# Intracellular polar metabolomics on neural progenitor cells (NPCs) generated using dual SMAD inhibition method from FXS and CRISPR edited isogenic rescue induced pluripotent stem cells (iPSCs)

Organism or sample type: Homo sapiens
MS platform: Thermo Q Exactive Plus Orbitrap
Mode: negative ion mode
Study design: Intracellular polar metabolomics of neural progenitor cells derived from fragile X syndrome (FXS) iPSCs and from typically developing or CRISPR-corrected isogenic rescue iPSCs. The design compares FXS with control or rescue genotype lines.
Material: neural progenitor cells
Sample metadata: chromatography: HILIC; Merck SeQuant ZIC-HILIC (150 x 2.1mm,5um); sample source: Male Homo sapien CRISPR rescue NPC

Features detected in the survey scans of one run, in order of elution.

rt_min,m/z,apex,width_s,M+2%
1.98,223.134,1.3e5,12,-
1.98,689.475,1.1e5,13,-
1.98,263.142,1.1e5,10,-
1.98,318.117,8.4e4,7,-
1.98,558.320,8.3e4,11,-
2.00,269.140,5.3e5,9,-
2.00,766.533,2.8e5,6,-
2.00,336.128,1.6e5,7,-
2.00,167.143,1.5e5,10,-
2.00,265.157,1.5e5,7,-
2.00,804.577,1.4e5,19,-
2.00,233.155,1.1e5,10,-
2.00,127.075,7.6e4,6,-
2.00,315.254,7.3e4,17,-
2.00,401.088,7.3e4,9,-
2.00,255.124,7.3e4,11,-
2.01,265.108,2.4e5,10,-
2.01,241.181,1.1e5,10,-
2.01,419.257,9.4e4,21,-
2.01,530.291,9.3e4,11,-
2.01,385.166,8.5e4,10,-
2.01,285.207,7.3e4,17,-
2.03,185.154,6.2e5,10,-
2.03,528.274,2.8e5,13,-
2.03,700.530,2.1e5,31,-
2.03,795.559,1.7e5,24,-
2.03,183.138,1.6e5,13,-
2.03,178.061,1.3e5,7,-
2.03,140.046,1.3e5,7,-
2.03,225.149,9.3e4,16,-
2.03,362.173,1.6e5,10,-
2.03,506.289,1.1e5,11,-
2.03,237.150,8.1e4,10,-
2.03,401.161,7.3e4,11,-
2.05,207.139,1.5e5,13,-
2.05,199.133,1.4e5,23,-
2.05,116.071,8.7e4,6,-
2.06,253.145,8.5e5,8,-
2.06,522.284,3.5e5,9,-
2.06,524.300,2.3e5,11,19
